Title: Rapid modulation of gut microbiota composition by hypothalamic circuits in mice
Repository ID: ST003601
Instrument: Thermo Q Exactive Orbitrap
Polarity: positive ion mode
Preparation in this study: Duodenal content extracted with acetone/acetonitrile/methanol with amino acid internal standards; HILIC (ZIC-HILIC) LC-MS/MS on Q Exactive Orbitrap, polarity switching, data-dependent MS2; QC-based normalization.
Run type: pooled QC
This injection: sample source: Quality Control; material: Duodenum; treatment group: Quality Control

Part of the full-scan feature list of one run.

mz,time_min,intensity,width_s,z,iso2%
202.1549,29.51,2.7e4,48,-,-
83.0660,29.57,1.7e5,41,-,-
149.0710,29.57,2.8e4,168,-,-
74.0964,29.89,7.9e5,23,-,-
82.0482,29.94,7.7e5,29,-,-
60.0810,29.94,3.9e5,26,-,-
81.0423,29.94,1.4e5,23,-,-
132.0978,29.94,4.1e4,23,-,-
84.0574,30.00,5.5e5,29,-,-
79.9898,30.00,4.1e5,45,-,-
61.0399,30.00,3.3e5,16,-,-
172.1524,30.00,3.3e4,152,-,-
118.0818,30.00,2.7e4,32,-,-
354.3266,30.05,3.4e4,77,-,-
325.2927,30.05,2.6e4,48,-,-
108.0682,30.11,6.3e5,48,-,-
115.0695,30.11,5.7e5,23,-,-
82.0527,30.11,7.9e4,74,-,-
138.0549,30.11,2.9e4,136,-,-
769.5551,30.11,2.7e4,58,-,-
81.0648,30.16,4.8e4,61,-,-
137.0513,30.16,4.4e4,125,-,-
114.0344,30.16,2.9e4,32,-,-
388.3050,30.16,2.7e4,90,-,-
118.0905,30.21,2.9e4,52,-,-
115.0695,30.27,5.2e5,22,-,-
61.0399,30.27,3.0e5,61,-,-
90.0942,30.27,4.2e4,13,-,-
81.0260,30.32,3.4e4,26,-,-
108.0682,30.48,6.2e5,23,-,-
123.0552,30.48,5.9e5,71,-,-
283.2822,30.48,2.9e4,61,-,-
130.1590,30.53,8.0e5,206,-,-
74.0965,30.53,7.5e5,19,-,-
84.0574,30.53,5.1e5,58,-,-
60.0811,30.53,4.2e5,19,-,-
79.9898,30.53,4.0e5,19,-,-
105.0424,30.59,1.0e6,19,-,-
180.1130,30.64,2.6e4,145,-,-
85.0763,30.70,3.5e4,103,-,-
96.0637,30.80,4.1e5,16,-,-
60.0811,30.80,4.0e5,48,-,-
71.0128,30.80,2.7e4,71,-,-
173.0045,30.80,2.6e4,94,-,-
121.0396,30.80,2.6e4,87,-,-
230.2113,30.86,3.1e4,120,-,-
138.0429,30.96,3.0e4,65,-,-
76.0393,31.02,5.4e5,23,-,-
79.9898,31.02,4.4e5,23,-,-
83.0813,31.02,1.2e5,13,-,-
82.0527,31.02,7.5e4,45,-,-
182.1387,31.02,2.9e4,203,-,-
146.9803,31.07,9.1e5,545,-,-
130.1590,31.07,8.1e5,35,-,-
104.0706,31.07,7.8e5,55,-,-
115.0695,31.07,5.2e5,29,-,-
84.0662,31.07,6.4e4,13,-,-
168.1131,31.07,3.0e4,155,-,-
83.0405,31.23,1.6e5,13,-,-
217.1546,31.23,2.8e4,81,-,-
171.1379,31.23,2.7e4,26,-,-
108.0682,31.29,6.1e5,39,-,-
79.9898,31.29,4.1e5,29,-,-
83.0809,31.29,1.4e5,16,-,-
130.1590,31.39,8.9e5,13,-,-
90.0943,31.45,3.9e4,52,-,-
61.0399,31.56,2.6e5,35,-,-
82.0526,31.56,8.2e4,23,-,-
137.0508,31.56,3.3e4,23,-,-
126.1277,31.56,2.9e4,84,-,-
83.0802,31.61,1.9e5,23,-,-
127.0613,31.61,2.8e4,94,-,-
83.0398,31.77,1.8e5,71,-,-
137.1073,31.82,2.7e4,142,-,-
83.0581,31.88,4.3e5,49,-,-
60.0811,31.88,4.2e5,32,-,-
61.0399,31.88,2.9e5,65,-,-
139.0947,31.88,2.8e4,84,-,-
74.0965,31.93,8.5e5,113,-,-
123.0552,31.93,5.6e5,49,-,-
115.0695,31.93,5.1e5,42,-,-
137.0458,31.99,1.2e6,20,-,-
104.0706,31.99,7.6e5,55,-,-
76.0393,31.99,5.8e5,29,-,-
83.0629,31.99,4.4e5,42,-,-
83.0809,31.99,2.0e5,29,-,-
187.0866,31.99,2.7e4,142,-,-
98.0600,32.10,3.4e5,152,1,-
167.0927,32.10,2.9e4,159,-,-
137.0458,32.15,1.2e6,26,-,-
102.0913,32.15,5.4e5,23,-,-
115.0695,32.15,5.0e5,33,-,-
194.0923,32.15,2.8e4,20,-,-
228.1705,32.15,2.8e4,94,-,-
86.0600,32.21,5.6e5,258,-,-
130.1590,32.31,1.4e6,62,-,-
102.0913,32.31,5.1e5,26,-,-
83.0406,32.31,1.6e5,39,-,-
81.0258,32.31,4.3e4,36,-,-
114.0719,32.31,3.2e4,87,-,-
173.0046,32.37,3.1e4,68,-,-
213.9829,32.37,2.8e4,33,-,-
122.0712,32.37,2.6e4,55,-,-
81.0648,32.42,4.4e4,26,-,-
132.0982,32.53,5.4e4,49,-,-
261.1308,32.58,3.1e4,16,-,-
102.0913,32.75,4.8e5,13,-,-
